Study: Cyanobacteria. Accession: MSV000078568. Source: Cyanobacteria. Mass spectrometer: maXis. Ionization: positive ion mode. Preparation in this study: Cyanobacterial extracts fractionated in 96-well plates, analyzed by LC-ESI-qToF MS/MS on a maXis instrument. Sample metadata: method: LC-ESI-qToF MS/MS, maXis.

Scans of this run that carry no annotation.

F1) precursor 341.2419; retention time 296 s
STRONG (>20%): 137.0597, 249.1946, 277.1788, 278.1931, 303.2299, 307.1996, 323.1935, 331.1581, 332.1111, 339.1917

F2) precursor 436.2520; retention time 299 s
STRONG (>20%): 111.0441, 128.0696, 203.0561, 208.0956, 209.1003, 338.1609, 339.1645, 341.1743, 371.1665, 377.0104

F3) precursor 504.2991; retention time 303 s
STRONG (>20%): 164.0618, 257.9869, 271.8534, 369.1628, 374.1980, 391.9606, 405.9334, 409.0985, 416.2772, 446.2062

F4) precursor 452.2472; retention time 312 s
STRONG (>20%): 107.9652, 120.0152, 121.0230, 136.0342, 140.0669, 234.0699, 258.1951, 311.1616, 329.1750, 390.1902

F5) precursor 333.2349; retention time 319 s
STRONG (>20%): 206.1148
WEAK (<20%): 63.9942, 164.9680, 205.0896, 230.0954, 235.1817, 254.2205, 272.1261, 291.1569, 318.2400

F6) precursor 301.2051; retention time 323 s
STRONG (>20%): 105.0697, 135.0659, 161.1265, 167.1499, 206.0943, 221.1386, 239.1774, 258.2782, 263.1325, 299.2121

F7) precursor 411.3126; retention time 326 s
STRONG (>20%): 156.0388, 169.0433, 240.1331, 241.1321, 255.1188, 272.1215, 371.1629, 372.1508, 393.2613, 409.2796

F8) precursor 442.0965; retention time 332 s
STRONG (>20%): 440.0545
WEAK (<20%): 121.1245, 185.0920, 286.9785, 301.1408, 337.2253, 353.0601, 371.1670, 377.1673, 440.3520

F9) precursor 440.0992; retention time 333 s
STRONG (>20%): 129.0864, 164.1127, 256.0857, 322.1927, 357.1431, 371.1579, 373.2260, 396.2104, 419.2497, 438.2166

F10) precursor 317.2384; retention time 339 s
STRONG (>20%): 145.0990, 145.9944, 280.1218, 282.1172, 302.2404, 315.1927
WEAK (<20%): 129.0708, 228.1799, 242.9279, 265.1409

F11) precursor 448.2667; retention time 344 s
STRONG (>20%): 132.9858, 173.1268, 228.0684, 352.1824, 394.3397, 403.2361, 412.2438, 413.1088, 419.1689, 446.2571

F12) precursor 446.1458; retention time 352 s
STRONG (>20%): 410.1259, 411.1283, 412.1233
WEAK (<20%): 224.0983, 232.9045, 350.8876, 359.1919, 373.0687, 402.1578, 443.0622

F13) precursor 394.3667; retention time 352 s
STRONG (>20%): 113.0285, 139.0091, 193.1169, 263.2808, 288.2609, 317.2088, 318.2106, 324.6799, 340.7973, 346.9554

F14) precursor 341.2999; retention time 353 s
STRONG (>20%): 157.1007, 222.1249, 313.6925, 321.1795, 321.9324, 322.1839, 323.1831, 325.2150, 338.9890, 339.1877

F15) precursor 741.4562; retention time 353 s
STRONG (>20%): 294.1418, 312.1540, 319.2255, 409.2076, 410.2121, 446.1033, 450.0934, 452.0913, 452.2351, 557.2664

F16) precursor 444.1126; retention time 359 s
STRONG (>20%): 410.1321, 441.2676, 441.7673, 442.0700
WEAK (<20%): 315.8604, 321.1870, 340.6693, 411.1339, 412.1674, 442.2701

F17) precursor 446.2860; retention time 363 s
STRONG (>20%): 269.1865, 303.1991, 364.8862, 369.2128, 383.0152, 398.2454, 401.1697, 410.1268, 423.8299, 444.0701

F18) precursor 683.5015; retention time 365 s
STRONG (>20%): 107.9651, 261.1060, 353.1387, 355.1569, 405.2280, 422.8469, 503.3730, 542.3716, 606.0955, 679.4457

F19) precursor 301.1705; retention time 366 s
STRONG (>20%): 135.0842, 146.1070, 188.9175, 195.1071, 216.9419, 218.8598, 225.1865, 245.0780, 253.1677, 258.2762

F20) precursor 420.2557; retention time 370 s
STRONG (>20%): 114.0547, 149.0173, 153.0668, 220.9315, 256.0892, 269.8789, 305.1682, 309.0720, 357.1962, 374.0765

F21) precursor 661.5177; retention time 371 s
STRONG (>20%): 327.1437, 383.2045
WEAK (<20%): 225.0735, 278.1458, 299.1761, 301.1429, 302.1294, 384.2067, 631.1808, 634.9907

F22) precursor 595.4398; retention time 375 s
STRONG (>20%): 137.0622, 171.1119, 226.9568, 243.1164, 303.1303, 490.3220, 497.7252, 516.8649, 521.1486, 563.5533

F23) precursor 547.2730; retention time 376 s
STRONG (>20%): 117.0664, 144.0105, 205.1201, 206.0888, 247.1996, 319.6627, 350.7131, 439.0386, 439.2137, 457.7404

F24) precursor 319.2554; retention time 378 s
STRONG (>20%): 166.0660, 204.1024, 315.0472, 317.2088
WEAK (<20%): 161.1314, 179.1420, 185.9892, 202.0919, 242.2860, 290.1219

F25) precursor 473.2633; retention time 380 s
STRONG (>20%): 123.0085, 164.0033, 238.8359, 343.1118, 415.2306, 425.8351, 428.1685, 431.8633, 439.2516, 471.2778

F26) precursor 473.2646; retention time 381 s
STRONG (>20%): 120.0430, 374.3036, 376.1696, 383.1593, 400.9938, 408.0089, 431.6609, 439.2571, 445.2260, 471.3341

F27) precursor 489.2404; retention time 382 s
STRONG (>20%): 117.0683, 166.0915, 219.8943, 229.0729, 416.4515, 420.2108, 421.2152, 424.1775, 436.0285, 486.0853

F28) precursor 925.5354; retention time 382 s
STRONG (>20%): 473.2179, 474.2197, 475.2132
WEAK (<20%): 376.1599, 378.1625, 474.3380, 476.2168, 922.0036, 923.0074

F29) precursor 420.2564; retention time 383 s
STRONG (>20%): 109.0657, 171.0620, 219.0897, 245.0658, 267.1335, 292.1343, 293.1307, 333.1645, 384.0670, 417.1950

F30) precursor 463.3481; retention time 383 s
STRONG (>20%): 170.0926, 171.0672, 200.0998, 219.0926, 234.9678, 249.0596, 251.8211, 383.0148, 419.1798, 448.2241
